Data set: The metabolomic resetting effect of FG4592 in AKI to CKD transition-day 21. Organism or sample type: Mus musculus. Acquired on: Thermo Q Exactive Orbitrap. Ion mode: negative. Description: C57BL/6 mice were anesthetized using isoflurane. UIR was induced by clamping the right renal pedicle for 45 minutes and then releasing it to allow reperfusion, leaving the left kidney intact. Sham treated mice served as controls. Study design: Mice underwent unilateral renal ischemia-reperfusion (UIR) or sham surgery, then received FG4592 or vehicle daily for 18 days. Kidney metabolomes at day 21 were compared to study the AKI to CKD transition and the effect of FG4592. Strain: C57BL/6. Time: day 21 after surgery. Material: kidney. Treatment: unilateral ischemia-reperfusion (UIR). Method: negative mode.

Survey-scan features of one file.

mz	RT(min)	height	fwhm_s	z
377.234	11.75	7.5e4	19	-
149.990	11.75	7.1e4	15	-
160.061	11.75	6.9e4	60	-
406.227	11.75	6.6e4	4	-
424.238	11.75	5.8e4	8	-
165.066	11.75	5.0e4	72	-
400.999	11.75	3.9e4	10	-
436.202	11.75	3.9e4	4	-
157.013	11.75	3.6e4	7	-
218.852	11.75	3.6e4	9	-
440.232	11.75	3.4e4	4	-
377.221	11.75	3.4e4	5	-
119.024	11.75	3.0e4	26	-
122.023	11.77	4.9e5	149	-
87.007	11.77	3.8e5	124	-
192.911	11.77	2.7e5	14	-
323.022	11.77	2.2e5	13	-
426.147	11.77	1.3e5	4	-
294.832	11.77	1.3e5	7	-
449.152	11.77	9.3e4	4	-
316.891	11.77	9.2e4	28	-
164.839	11.77	7.9e4	4	-
274.881	11.77	5.8e4	7	-
533.006	11.77	4.5e4	11	-
177.030	11.77	3.2e4	7	-
275.097	11.77	3.0e4	14	-
635.267	11.78	8.2e5	4	2
195.905	11.78	7.7e5	14	-
272.884	11.78	5.3e5	7	-
152.034	11.78	4.2e5	6	-
293.177	11.78	4.2e5	9	1
167.836	11.78	3.3e5	10	-
612.264	11.78	1.8e5	4	2
283.069	11.78	1.7e5	4	-
217.854	11.78	1.7e5	11	-
473.039	11.78	1.4e5	13	1
273.884	11.78	9.5e4	13	-
214.859	11.78	8.9e4	5	-
162.841	11.78	7.7e4	4	-
393.233	11.78	5.7e4	4	-
337.090	11.78	4.6e4	7	-
125.042	11.78	3.4e4	31	-
169.833	11.80	3.6e5	10	-
251.166	11.80	1.7e5	5	-
171.831	11.80	1.6e5	16	-
376.217	11.80	1.4e5	12	-
547.061	11.80	1.1e5	4	-
517.083	11.80	6.8e4	13	-
213.880	11.80	6.0e4	8	-
253.181	11.80	5.6e4	11	-
396.243	11.80	5.2e4	4	-
173.828	11.80	5.1e4	6	-
138.030	11.80	5.0e4	14	-
134.888	11.80	4.8e4	7	-
166.025	11.80	3.3e4	4	-
112.984	11.82	7.9e5	141	-
125.899	11.82	5.4e4	9	-
444.244	11.82	5.1e4	4	-
501.059	11.82	3.4e4	7	-
109.039	11.82	3.2e4	24	-
175.061	11.82	2.9e4	12	-
360.110	11.84	2.1e5	3	-
333.091	11.84	1.3e5	3	-
165.018	11.84	7.5e4	13	-
389.198	11.84	4.2e4	3	-
130.982	11.84	3.7e4	20	-
437.278	11.84	3.3e4	9	-
206.082	11.84	3.3e4	9	-
181.068	11.84	3.0e4	9	-
150.888	11.85	3.0e5	23	-
129.975	11.85	4.8e4	17	-
142.923	11.85	2.7e5	14	-
448.275	11.85	2.7e5	7	1
175.024	11.85	3.9e4	22	-
169.061	11.85	3.1e4	20	-
374.019	11.85	2.9e4	15	-
136.998	11.88	5.1e5	4	-
598.249	11.88	1.6e5	4	2
125.899	11.88	5.7e4	9	-
255.197	11.88	5.6e4	8	-
161.035	11.88	5.3e4	28	-
165.030	11.88	4.0e4	26	-
227.067	11.88	3.1e4	10	-
308.993	11.89	8.4e4	18	-
268.131	11.89	6.5e4	6	-
180.059	11.89	3.9e4	17	-
125.928	11.90	2.7e5	13	-
541.336	11.90	1.3e5	26	-
177.902	11.90	1.1e5	26	-
256.192	11.90	6.2e4	3	-
134.899	11.90	5.3e4	12	-
151.889	11.90	4.4e4	19	-
257.077	11.90	3.7e4	12	-
199.133	11.90	3.2e4	18	-
127.896	11.90	3.1e4	8	-
278.982	11.90	3.0e4	4	-
383.228	11.91	8.3e4	5	-
116.933	11.91	3.3e4	7	-
199.036	11.91	3.2e4	7	-
466.210	11.92	4.9e4	3	-
136.998	11.93	5.5e5	6	-
146.965	11.93	4.3e5	19	-
348.186	11.93	9.5e4	4	-
313.239	11.93	4.8e4	10	-
167.931	11.93	4.7e4	18	-
492.301	11.93	4.5e4	4	-
255.823	11.93	3.4e4	6	-
181.062	11.93	3.2e4	17	-
232.925	11.93	3.0e4	2	-
154.014	11.93	3.0e4	12	-
267.128	11.93	4.4e5	7	-
130.050	11.93	2.6e5	35	-
239.165	11.93	5.5e4	6	-
148.905	11.93	3.9e4	19	-
109.028	11.93	3.1e4	12	-
132.056	11.93	2.9e4	6	-
612.264	11.94	6.8e4	4	2
215.033	11.94	5.0e4	24	-
145.086	11.94	3.4e4	20	-
85.028	11.94	3.1e4	25	-
132.029	11.94	3.1e4	10	-
176.010	11.94	3.0e4	8	-
148.043	11.95	4.8e5	28	-
378.233	11.95	2.7e5	10	1
412.967	11.95	4.3e4	3	-
249.150	11.95	4.2e4	22	-
223.046	11.95	3.9e4	15	-
257.820	11.95	3.4e4	11	-
188.092	11.95	3.0e4	13	-
123.007	11.96	9.4e4	151	-
201.906	11.96	7.9e4	19	-
170.045	11.96	6.7e4	20	-
465.227	11.96	5.2e4	3	-
387.115	11.96	3.4e4	28	-
335.224	11.98	4.9e5	7	1
197.807	11.98	1.1e5	32	-
195.810	11.98	1.0e5	32	-
143.914	11.98	9.8e4	25	-
418.178	11.98	5.5e4	4	-
102.955	11.98	4.6e4	17	-
161.023	11.98	4.0e4	23	-
100.039	11.98	3.9e4	10	-
198.077	11.98	3.0e4	14	-
142.923	11.99	2.9e5	7	-
152.885	11.99	9.8e4	22	-
322.095	11.99	9.6e4	5	-
277.145	12.01	3.4e5	5	1
294.208	12.01	1.3e5	4	-
376.955	12.01	7.4e4	15	-
134.888	12.01	6.0e4	13	-
210.077	12.01	3.6e4	39	-
181.068	12.01	3.0e4	6	-
249.117	12.03	4.7e5	5	1
382.236	12.03	4.6e5	6	1
363.215	12.03	2.0e5	4	-
374.958	12.03	1.7e5	14	-
336.196	12.03	1.7e5	4	-
346.224	12.03	1.6e5	4	-
270.208	12.03	1.2e5	4	-
372.961	12.03	1.2e5	15	-
641.267	12.03	1.1e5	4	-
125.899	12.03	5.6e4	9	-
174.055	12.03	3.1e4	10	-
142.926	12.03	3.0e4	18	-
115.943	12.05	5.3e4	15	-
492.301	12.06	5.6e4	3	-
424.078	12.06	3.2e4	5	-
136.998	12.07	6.0e5	6	-
202.965	12.07	1.0e5	23	-
627.269	12.07	1.0e5	3	2
120.895	12.07	7.2e4	21	-
119.946	12.07	7.0e4	19	-
402.233	12.07	7.0e4	6	-
138.959	12.07	3.2e4	11	-
381.265	12.08	6.0e4	8	-
532.329	12.08	4.6e4	4	-
147.019	12.08	3.5e4	23	-
481.314	12.08	2.9e4	6	-
117.927	12.09	4.6e5	37	-
132.867	12.09	2.7e5	28	-
414.187	12.09	2.5e5	3	1
155.865	12.09	8.6e4	24	-
146.907	12.09	8.1e4	21	-
307.192	12.09	6.6e4	10	-
299.159	12.09	5.4e4	3	-
127.896	12.09	3.8e4	8	-
152.045	12.09	3.2e4	4	-
132.011	12.09	3.2e4	19	-
564.332	12.09	3.1e4	5	-
145.998	12.09	3.0e4	16	-
391.214	12.10	3.5e5	4	-
123.901	12.10	1.7e5	84	-
153.867	12.10	1.2e5	25	-
335.153	12.10	1.2e5	3	-
671.314	12.10	1.1e5	2	-
336.985	12.10	1.1e5	6	-
149.023	12.10	7.4e4	73	-
180.029	12.10	3.7e4	11	-
199.036	12.10	3.5e4	4	-
176.034	12.10	3.3e4	16	-
477.182	12.10	3.1e4	3	-
791.336	12.10	3.0e4	3	-
223.046	12.10	3.0e4	16	-
257.082	12.11	5.2e5	4	-
289.112	12.11	2.9e5	5	-
426.233	12.11	8.0e4	6	-
258.154	12.11	6.2e4	7	-
431.194	12.11	6.1e4	20	-
111.007	12.11	5.3e4	31	-
158.045	12.11	5.0e4	12	-
528.310	12.11	4.5e4	11	-
828.578	12.11	3.9e4	8	-
463.199	12.13	7.4e5	5	1
249.117	12.13	6.3e5	5	-
410.259	12.13	1.2e5	11	-
288.986	12.13	1.2e5	5	-
351.221	12.13	9.4e4	6	-
247.134	12.13	3.4e4	22	-
462.291	12.15	6.7e4	9	-
109.028	12.15	3.9e4	19	-
289.069	12.15	3.0e4	19	-
134.035	12.18	5.4e4	45	-
390.233	12.18	4.7e5	6	1
608.239	12.18	3.2e5	6	2
196.903	12.18	2.4e5	9	-
294.832	12.18	2.0e5	8	-
590.703	12.18	1.8e5	5	-
147.564	12.18	1.5e5	5	-
214.859	12.18	1.3e5	9	-
299.260	12.18	1.0e5	14	-
287.223	12.18	4.7e4	5	-
337.239	12.18	4.5e4	4	-
272.884	12.21	3.9e5	9	-
192.911	12.21	3.3e5	8	-
217.854	12.21	2.9e5	8	-
733.400	12.21	2.2e5	4	-
323.022	12.21	2.1e5	10	-
229.181	12.21	1.9e5	13	-
473.039	12.21	1.7e5	34	1
331.978	12.21	1.6e5	9	-
450.290	12.21	1.1e5	5	-
285.208	12.21	1.0e5	9	-
218.852	12.21	9.5e4	8	-
273.884	12.21	9.5e4	8	-
325.019	12.21	9.3e4	6	-
208.934	12.21	8.9e4	7	-
434.259	12.21	8.2e4	11	-
396.062	12.21	7.9e4	42	-
472.241	12.21	7.8e4	4	-
424.238	12.21	7.6e4	25	-
492.174	12.21	6.6e4	6	-
533.006	12.21	6.2e4	40	-
135.970	12.23	5.1e5	26	-
408.919	12.23	1.6e5	17	-
500.058	12.23	1.5e5	32	-
388.974	12.23	1.0e5	19	-
416.249	12.23	7.3e4	4	-
274.881	12.23	3.8e4	6	-
181.062	12.23	3.6e4	9	-
185.118	12.23	3.2e4	12	-
535.004	12.23	3.2e4	10	-
353.980	12.25	3.0e5	7	-
96.008	12.25	2.0e5	102	-
386.978	12.25	1.0e5	17	-
423.081	12.25	8.4e4	50	-
379.250	12.25	5.7e4	6	-
82.953	12.25	4.5e4	25	-
605.256	12.27	5.4e5	4	2
582.253	12.27	2.3e5	7	-
362.202	12.27	2.0e5	5	-
310.988	12.27	1.3e5	9	-
406.923	12.27	1.0e5	14	-
286.081	12.27	4.7e4	24	-
422.223	12.27	3.4e4	10	-
291.161	12.28	1.6e5	14	-
422.259	12.28	6.4e4	5	-
390.971	12.28	4.7e4	15	-
162.055	12.28	4.6e4	22	-
213.879	12.28	4.5e4	4	-
149.987	12.28	4.3e4	7	-
253.181	12.28	3.4e4	7	-
227.067	12.28	3.0e4	10	-
157.122	12.28	3.0e4	7	-
355.196	12.30	4.7e4	16	-
185.092	12.30	4.1e4	69	-
151.889	12.30	3.7e4	13	-
145.998	12.30	3.6e4	15	-
210.077	12.30	3.1e4	5	-
136.998	12.32	6.4e5	6	-
478.295	12.32	5.7e5	35	1
251.133	12.32	1.6e5	5	-
410.917	12.32	9.9e4	17	-
143.914	12.32	7.3e4	35	-
303.233	12.32	3.7e4	10	-
241.145	12.32	3.5e4	11	-
100.039	12.32	3.5e4	26	-
166.025	12.32	3.4e4	29	-
223.134	12.33	9.7e4	7	-
143.070	12.33	4.5e4	51	-
97.930	12.33	3.9e4	13	-
263.166	12.35	2.1e5	6	-
636.390	12.35	2.1e5	66	-
124.014	12.35	6.3e4	63	-
153.055	12.35	3.8e4	27	-
152.045	12.35	3.3e4	17	-
295.104	12.35	3.2e4	15	-
335.224	12.37	2.9e5	7	1
377.071	12.37	2.1e5	7	-
202.965	12.37	1.1e5	27	-
118.964	12.37	6.6e4	67	-
852.419	12.37	4.8e4	7	-
308.993	12.37	3.5e4	14	-
109.039	12.37	3.2e4	17	-
124.003	12.40	1.6e5	78	-
424.932	12.40	1.2e5	18	-
569.367	12.40	1.2e5	54	-
125.899	12.40	6.9e4	28	-
233.155	12.40	6.0e4	53	-
448.275	12.42	1.6e5	9	-
420.939	12.42	1.3e5	18	-
277.181	12.42	4.6e4	6	-
119.024	12.42	4.2e4	55	-
143.053	12.42	4.0e4	20	-
172.061	12.42	3.5e4	26	-
315.197	12.45	9.9e4	12	-
396.204	12.45	7.1e4	8	-
333.208	12.47	3.8e5	8	1
125.928	12.50	3.6e5	43	-
195.138	12.50	3.6e5	8	-
215.051	12.50	2.6e5	8	-
526.353	12.50	9.2e4	67	-
590.348	12.50	7.6e4	25	-
118.931	12.50	5.5e4	67	-
129.975	12.50	3.9e4	17	-
406.264	12.53	4.3e5	8	-
422.935	12.53	2.0e5	18	-
146.907	12.53	8.7e4	39	-
637.393	12.53	8.4e4	44	-
241.181	12.53	8.4e4	27	-
201.906	12.53	7.4e4	28	-
123.019	12.53	5.1e4	28	-
215.032	12.53	4.8e4	25	-
474.039	12.53	4.0e4	22	-
502.056	12.53	3.8e4	15	-
165.030	12.53	3.6e4	28	-
179.034	12.53	3.3e4	12	-
297.048	12.55	7.2e5	5	-
305.226	12.55	4.5e5	6	-
338.983	12.55	3.4e5	7	-
249.150	12.55	1.7e5	12	-
423.328	12.55	1.6e5	39	-
162.019	12.55	1.4e5	377	-
552.369	12.55	1.0e5	38	-
426.929	12.55	5.4e4	12	-
452.279	12.55	5.2e4	34	-
149.989	12.55	4.7e4	18	-
200.949	12.55	4.5e4	37	-
419.052	12.55	4.5e4	10	-
102.955	12.55	4.2e4	18	-
163.050	12.55	4.0e4	58	-
143.927	12.55	3.1e4	24	-
142.050	12.58	4.2e5	122	-
190.014	12.58	7.0e4	38	-
119.946	12.58	6.2e4	26	-
501.058	12.58	5.4e4	43	-
409.264	12.58	5.4e4	14	-
189.041	12.58	5.0e4	30	-
170.081	12.58	4.4e4	45	-
83.024	12.58	4.3e4	45	-
442.881	12.58	4.1e4	14	-
328.196	12.61	6.5e5	6	-
121.028	12.61	4.3e5	128	-
146.965	12.61	3.5e5	31	-
477.214	12.61	2.1e5	6	-
158.045	12.61	4.9e4	36	-
210.077	12.61	4.6e4	11	-
153.066	12.61	3.8e4	24	-
144.922	12.62	6.1e5	33	-
88.039	12.62	5.1e5	81	-
418.264	12.62	4.8e5	12	1
197.807	12.62	2.6e5	30	-
238.913	12.62	8.3e4	38	-
542.254	12.62	4.7e4	9	-
162.055	12.62	4.1e4	19	-
257.078	12.62	3.6e4	7	-
167.931	12.62	3.5e4	26	-
360.985	12.65	7.8e5	7	1
166.050	12.65	3.8e5	7	-
195.810	12.65	2.0e5	27	-
153.867	12.65	1.7e5	38	-
199.804	12.65	1.3e5	28	-
323.223	12.65	1.0e5	6	-
456.897	12.65	1.0e5	19	-
412.207	12.65	4.6e4	8	-
457.026	12.65	4.2e4	5	-
692.453	12.65	4.1e4	26	-
241.217	12.65	4.0e4	16	-
436.284	12.67	7.6e5	25	1
148.043	12.67	5.3e5	29	-
118.050	12.67	4.8e5	165	-
